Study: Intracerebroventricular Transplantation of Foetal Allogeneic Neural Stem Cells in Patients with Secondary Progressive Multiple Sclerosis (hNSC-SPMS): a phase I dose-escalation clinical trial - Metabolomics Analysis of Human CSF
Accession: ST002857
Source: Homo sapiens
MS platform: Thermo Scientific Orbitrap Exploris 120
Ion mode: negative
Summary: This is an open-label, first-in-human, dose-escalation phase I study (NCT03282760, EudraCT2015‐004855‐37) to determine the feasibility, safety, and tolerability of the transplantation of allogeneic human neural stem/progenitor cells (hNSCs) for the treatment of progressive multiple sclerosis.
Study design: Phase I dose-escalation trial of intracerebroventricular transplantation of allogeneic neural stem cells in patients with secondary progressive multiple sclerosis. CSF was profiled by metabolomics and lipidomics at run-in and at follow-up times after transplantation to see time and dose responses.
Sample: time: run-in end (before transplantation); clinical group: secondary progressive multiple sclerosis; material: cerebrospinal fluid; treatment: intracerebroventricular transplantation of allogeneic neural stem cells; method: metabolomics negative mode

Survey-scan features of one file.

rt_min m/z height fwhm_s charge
2.39 116.972 2.9e5 2 -
2.39 125.899 2.8e5 11 -
2.39 103.040 2.7e5 2 -
2.39 282.995 2.6e5 2 -
2.39 677.449 2.6e5 2 -
2.39 702.597 2.6e5 2 -
2.39 160.038 2.5e5 2 -
2.39 167.020 2.5e5 1 -
2.39 74.990 2.3e5 5 -
2.39 169.834 1.8e5 4 -
2.39 670.176 1.8e5 2 -
2.39 135.895 1.5e5 2 -
2.39 527.253 1.4e5 12 -
2.40 325.184 1.2e6 33 -
2.40 123.902 1.0e6 12 -
2.40 265.148 6.6e5 7 -
2.40 150.989 3.9e5 2 -
2.40 275.054 3.1e5 4 -
2.40 112.999 2.9e5 2 -
2.40 611.329 2.1e5 9 -
2.40 677.550 2.0e5 2 -
2.40 261.985 1.8e5 2 -
2.40 405.304 1.8e5 5 -
2.40 281.249 1.6e5 7 -
2.40 129.056 1.5e5 8 -
2.40 379.244 1.4e5 5 -
2.40 417.286 3.8e5 2 -
2.40 138.860 2.9e5 2 -
2.40 613.559 2.2e5 2 -
2.40 367.223 1.8e5 4 -
2.40 535.413 1.4e5 3 -
2.41 389.292 4.7e5 4 -
2.41 857.093 2.3e5 2 -
2.41 506.052 1.9e5 2 -
2.41 393.104 1.5e5 2 -
2.41 443.259 1.2e5 3 -
2.41 503.066 1.4e6 1 -
2.41 523.116 1.4e6 1 -
2.41 433.066 1.2e6 1 -
2.41 228.966 9.4e5 1 -
2.41 445.085 9.2e5 1 1
2.41 302.005 8.9e5 1 -
2.41 509.101 7.0e5 2 -
2.41 269.212 2.3e5 2 -
2.41 469.292 1.9e5 6 -
2.42 437.025 1.4e6 1 1
2.42 581.104 1.4e6 1 1
2.42 585.099 1.2e6 1 1
2.42 539.094 1.1e6 1 1
2.42 453.037 7.2e5 1 -
2.42 92.022 6.4e5 1 -
2.42 305.964 4.6e5 2 -
2.42 232.925 4.3e5 1 -
2.42 653.087 4.3e5 1 -
2.42 467.054 2.7e5 2 -
2.42 387.061 8.4e5 1 -
2.42 531.047 7.0e5 2 -
2.42 662.056 6.1e5 1 1
2.42 466.089 4.4e5 2 -
2.42 495.049 2.6e5 2 -
2.42 408.269 2.2e5 9 -
2.43 533.352 6.7e5 5 -
2.43 732.067 6.6e5 5 -
2.43 593.373 5.2e5 1 1
2.43 211.046 4.4e5 2 -
2.43 465.307 4.3e5 5 -
2.43 649.089 3.8e5 1 -
2.43 611.383 3.4e5 2 1
2.43 661.025 3.3e5 1 -
2.43 583.029 3.0e5 2 -
2.43 783.093 2.9e5 3 1
2.43 782.096 2.8e5 2 -
2.43 525.041 2.5e5 2 -
2.43 321.063 2.5e5 2 -
2.43 389.076 2.0e5 2 -
2.43 727.179 1.9e5 3 -
2.43 617.482 1.8e5 6 -
2.43 845.638 1.8e5 3 -
2.43 797.126 1.2e5 2 -
2.43 505.052 4.7e5 5 -
2.43 299.099 4.6e5 2 -
2.43 93.001 3.7e5 3 -
2.43 785.053 3.7e5 2 1
2.43 655.068 2.9e5 2 1
2.43 454.274 2.0e5 3 -
2.43 243.053 2.0e5 4 -
2.43 535.402 2.0e5 4 -
2.43 773.205 1.9e5 2 -
2.44 205.160 1.3e6 1 -
2.44 92.022 1.1e6 2 -
2.44 317.072 6.2e5 3 -
2.44 115.004 2.3e5 5 -
2.44 745.118 8.4e5 2 1
2.44 241.039 5.3e5 3 -
2.44 167.020 2.2e5 2 -
2.44 539.326 1.6e5 3 -
2.44 227.022 1.5e5 3 -
2.44 409.263 1.2e5 2 -
2.45 421.309 4.0e5 3 1
2.45 781.095 3.8e5 2 -
2.45 779.517 1.5e5 2 -
2.45 282.995 1.2e5 3 -
2.45 112.999 1.0e5 6 -
2.46 445.354 1.3e6 2 1
2.46 573.091 1.3e6 2 1
2.46 523.062 1.1e6 1 1
2.46 731.067 9.3e5 5 -
2.46 302.005 8.3e5 1 -
2.46 228.966 8.2e5 1 -
2.46 445.085 6.3e5 1 -
2.46 503.065 4.9e5 1 -
2.46 303.002 4.3e5 1 -
2.46 524.116 2.6e5 2 -
2.46 127.897 1.6e5 3 -
2.46 431.338 1.6e5 2 -
2.46 327.180 1.1e5 2 -
2.46 432.305 7.7e5 1 -
2.46 857.093 3.8e5 2 1
2.46 417.286 3.3e5 2 -
2.46 586.058 2.6e5 3 -
2.46 326.188 2.4e5 7 -
2.46 929.133 2.1e5 7 -
2.46 576.088 2.0e5 3 -
2.46 954.123 1.7e5 1 -
2.46 821.116 1.7e5 5 -
2.46 822.116 1.6e5 2 1
2.46 419.151 1.1e5 3 -
2.46 529.466 1.4e6 1 1
2.46 136.863 6.9e5 8 -
2.46 607.443 5.8e5 1 -
2.46 673.563 5.1e5 1 -
2.46 733.064 4.9e5 3 1
2.46 167.046 4.0e5 2 -
2.46 281.174 3.2e5 1 -
2.46 633.057 2.2e5 2 -
2.46 136.862 1.5e5 5 -
2.46 149.061 1.2e5 7 -
2.46 248.582 1.1e5 6 -
2.47 299.259 7.2e5 2 1
2.47 888.624 4.0e5 1 1
2.47 599.078 1.2e5 1 -
2.47 158.871 1.2e5 6 -
2.47 391.288 1.3e5 5 -
2.47 612.331 1.0e5 2 -
2.47 224.803 1.0e5 5 -
2.47 678.552 8.2e4 5 -
2.47 428.338 7.5e4 1 -
2.48 433.103 1.2e6 1 1
2.48 430.103 1.5e5 2 -
2.48 92.928 1.1e5 6 -
2.48 316.057 3.4e5 2 -
2.48 659.027 3.3e5 1 1
2.48 375.025 2.8e5 6 -
2.48 317.055 2.7e5 2 -
2.48 785.054 2.0e5 1 1
2.48 775.202 1.4e5 2 -
2.48 858.521 7.4e4 3 -
2.48 159.943 7.0e4 3 -
2.48 146.035 7.0e4 1 -
2.48 145.051 6.8e4 2 -
2.49 427.067 6.0e5 2 1
2.49 357.068 2.5e5 1 -
2.49 583.083 2.0e5 2 -
2.49 776.202 1.3e5 1 -
2.49 450.093 5.4e5 2 1
2.49 301.041 2.0e5 2 -
2.49 101.024 1.6e5 8 -
2.49 309.174 1.1e5 6 -
2.49 377.021 7.4e4 5 -
2.50 80.917 5.4e5 32 -
2.50 269.212 1.5e5 1 -
2.50 403.325 7.9e4 4 -
2.50 476.278 7.8e4 3 -
2.50 271.228 3.2e5 2 -
2.50 221.121 3.0e5 7 -
2.50 227.004 1.5e5 3 -
2.50 649.053 1.1e5 1 -
2.50 857.519 1.1e5 4 -
2.50 226.011 7.6e4 2 -
2.50 327.094 4.4e5 1 -
2.50 487.034 3.8e5 2 1
2.50 306.201 3.4e5 6 -
2.50 307.194 1.9e5 6 -
2.50 277.184 1.2e5 3 -
2.50 405.304 1.2e5 5 -
2.50 535.413 1.0e5 4 -
2.50 284.268 1.0e5 4 -
2.50 361.278 9.9e4 4 -
2.50 462.116 9.8e4 6 -
2.50 393.296 8.6e4 5 -
2.50 943.184 8.6e4 4 -
2.50 780.519 7.2e4 3 -
2.50 708.095 6.7e4 2 -
2.51 559.039 7.4e5 2 1
2.51 493.070 4.8e5 1 1
2.51 510.060 4.6e5 2 1
2.51 445.085 4.1e5 3 1
2.51 451.057 2.5e5 2 -
2.51 525.059 2.3e5 1 -
2.51 613.076 1.4e5 2 -
2.51 261.985 8.2e4 5 -
2.51 269.249 7.8e4 2 -
2.51 279.164 7.6e4 4 -
2.51 565.109 6.9e4 1 -
2.51 645.130 1.3e6 2 1
2.51 357.014 9.3e5 2 1
2.51 366.223 4.5e5 6 1
2.51 259.119 3.2e5 1 -
2.51 579.125 3.2e5 2 1
2.51 725.105 2.4e5 1 -
2.51 723.108 2.3e5 1 -
2.51 672.149 2.2e5 3 1
2.51 500.278 2.1e5 4 1
2.51 341.270 2.0e5 2 -
2.51 277.130 1.9e5 1 -
2.51 673.080 1.2e5 2 -
2.51 709.057 9.2e4 2 -
2.51 160.038 9.1e4 5 -
2.51 401.141 9.0e4 4 -
2.51 133.992 8.4e4 5 -
2.51 587.058 8.4e4 2 -
2.51 223.082 8.0e4 2 -
2.51 171.832 7.8e4 3 -
2.51 201.957 7.3e4 1 -
2.51 201.906 7.2e4 5 -
2.51 146.966 6.8e4 4 -
2.52 555.481 8.6e5 1 1
2.52 263.202 7.9e5 1 -
2.52 126.905 5.5e5 19 -
2.52 417.341 5.3e5 6 -
2.52 536.381 2.8e5 6 1
2.52 226.007 2.5e5 3 -
2.52 633.459 2.5e5 1 1
2.52 593.497 2.2e5 1 -
2.52 299.202 2.1e5 1 -
2.52 169.834 2.0e5 7 -
2.52 307.189 1.8e5 1 -
2.52 707.094 1.8e5 2 -
2.52 705.097 1.8e5 3 -
2.52 275.036 1.6e5 2 -
2.52 600.110 1.4e5 2 1
2.52 699.578 1.4e5 1 -
2.52 329.288 1.3e5 6 -
2.52 571.111 1.2e5 1 -
2.52 115.040 1.1e5 6 -
2.52 281.249 9.7e4 6 -
2.52 467.124 7.8e4 3 -
2.52 187.098 7.4e4 2 -
2.52 341.174 1.3e6 7 1
2.52 255.233 6.8e5 19 1
2.52 597.081 5.6e5 2 1
2.52 283.264 4.5e5 19 -
2.52 633.058 4.0e5 1 1
2.52 669.121 3.3e5 2 -
2.52 573.091 2.8e5 2 1
2.52 367.215 2.5e5 6 -
2.52 512.362 2.2e5 7 -
2.52 93.021 1.4e5 2 -
2.52 706.097 1.4e5 3 -
2.52 161.914 1.3e5 4 -
2.52 671.118 1.2e5 3 1
2.52 351.052 1.1e5 5 -
2.52 277.033 1.1e5 3 -
2.52 174.887 1.0e5 4 -
2.52 537.114 1.0e5 2 -
2.52 411.170 9.9e4 5 -
2.52 526.203 9.0e4 5 -
2.52 171.103 8.9e4 6 -
2.52 427.182 8.4e4 5 -
2.52 372.066 8.4e4 5 -
2.52 732.116 8.3e4 2 -
2.53 809.043 1.1e5 2 -
2.53 426.187 1.1e5 5 -
2.53 471.264 9.9e4 5 -
2.53 84.951 7.6e4 4 -
2.53 157.087 7.0e4 4 -
2.53 146.035 6.9e4 3 -
2.53 155.874 6.8e4 5 -
2.53 418.344 1.4e5 5 -
2.53 614.358 1.2e5 6 -
2.53 372.294 1.1e5 5 -
2.53 520.393 9.2e4 7 -
2.53 443.259 8.9e4 6 -
2.54 248.080 3.9e5 8 -
2.54 677.549 1.6e5 7 -
2.54 227.202 1.0e5 3 -
2.54 653.459 8.4e4 5 -
2.54 168.989 8.0e4 5 -
2.54 551.363 7.6e4 3 -
2.54 135.042 6.9e4 5 -
2.54 586.532 6.6e4 4 -
2.54 575.070 9.7e5 1 1
2.54 659.081 9.4e5 1 1
2.54 347.244 9.2e5 1 -
2.54 662.056 6.8e5 1 1
2.54 602.089 3.6e5 1 1
2.54 716.996 2.0e5 1 1
2.54 509.010 1.9e5 1 -
2.54 645.066 1.8e5 1 1
2.54 87.009 1.7e5 7 -
2.54 157.123 1.2e5 5 -
2.54 539.093 8.2e4 1 -
2.55 213.186 1.1e6 1 1
2.55 557.059 6.6e5 1 -
2.55 567.088 4.5e5 1 1
2.55 543.482 4.3e5 1 1
2.55 559.056 4.0e5 1 -
2.55 392.317 1.3e5 5 -
2.55 561.055 1.2e5 1 -
2.55 933.130 6.8e4 1 -
2.55 110.976 6.7e4 3 -
2.55 65.015 5.4e5 7 -
2.55 575.175 3.1e5 1 -
2.55 510.060 7.6e5 2 1
2.55 651.086 5.7e5 1 1
2.55 659.027 3.1e5 2 1
2.55 785.053 2.5e5 3 1
2.55 595.102 2.2e5 2 1
2.55 676.108 2.2e5 1 -
2.55 216.854 2.1e5 6 -
2.56 487.034 5.3e5 1 -
2.56 451.058 1.9e5 1 -
2.56 724.108 8.8e4 1 -
2.56 537.096 8.3e4 1 -
2.56 226.007 3.2e5 2 -
2.56 118.918 1.4e5 6 -
2.57 227.022 8.0e5 2 -
2.57 553.109 7.8e5 1 1
2.57 285.065 7.2e5 2 -
2.57 731.066 2.8e5 3 -
2.57 377.004 2.6e5 1 -
2.57 585.528 2.3e5 3 -
2.57 241.039 1.4e6 1 -
2.57 300.026 9.7e5 1 -
2.57 727.084 9.5e5 1 1
2.57 150.009 9.3e5 1 -
2.57 91.021 9.3e5 1 -
2.57 226.062 7.7e5 2 -
2.57 74.991 6.6e5 1 -
2.57 359.047 6.1e5 1 -
2.57 74.990 5.9e5 1 -
2.57 118.933 5.5e5 2 -
2.57 299.099 4.5e5 2 -
2.57 301.023 4.2e5 2 -
2.57 433.066 3.6e5 2 -
2.57 236.096 3.6e5 3 -
2.57 534.354 3.5e5 2 -
2.57 702.597 2.9e5 2 -
2.57 613.560 2.7e5 3 -
2.57 119.947 2.7e5 2 -
2.57 99.926 2.4e5 2 -
2.58 373.045 1.3e6 2 -
2.58 321.063 9.1e5 2 -
2.58 894.157 8.3e5 6 1
2.58 211.046 5.7e5 1 -
2.58 298.047 4.9e5 2 -
2.58 251.202 4.2e5 2 -
2.58 931.131 3.2e5 7 -
2.58 930.133 3.1e5 6 -
2.58 340.203 2.9e5 2 -
2.58 417.322 2.1e5 12 -
2.58 612.385 2.1e5 2 -
2.58 128.035 2.0e5 2 -
2.58 103.040 1.9e5 2 -
2.58 135.971 3.1e5 4 -
2.58 375.042 2.8e5 2 -
2.58 172.958 2.3e5 2 -
2.59 869.166 1.4e6 2 1
2.59 543.481 8.8e5 1 -
2.59 896.185 5.9e5 2 1
2.59 595.102 5.8e5 1 -
2.59 297.243 5.7e5 2 -
2.59 803.106 4.3e5 6 -
2.59 441.263 4.1e5 1 -
2.59 805.105 2.7e5 6 1
2.59 433.012 2.5e5 2 -
2.59 66.010 1.7e5 2 -
2.59 587.339 6.9e5 3 1
2.59 163.040 2.2e5 1 -
2.59 256.236 1.5e5 6 -
2.59 946.183 1.2e5 2 -
2.59 955.120 9.7e4 2 -
2.60 525.201 2.0e5 3 -
2.60 722.147 1.0e5 2 -
2.60 609.153 9.6e4 2 -
2.60 519.103 3.3e5 4 -
2.60 645.130 1.9e5 2 1
2.60 669.175 1.4e5 2 -
2.60 709.056 1.2e5 1 -
2.60 201.906 1.0e5 6 -
2.60 367.215 9.5e4 2 -
2.60 537.384 8.9e4 2 -
2.60 954.177 6.9e4 1 -
2.61 445.085 1.4e6 1 1
2.61 513.088 8.3e5 1 1
2.61 537.132 4.6e5 1 1
2.61 387.061 3.4e5 1 -
2.61 477.111 2.4e5 1 -
2.61 540.107 1.4e5 1 -
2.61 357.050 1.1e5 2 -
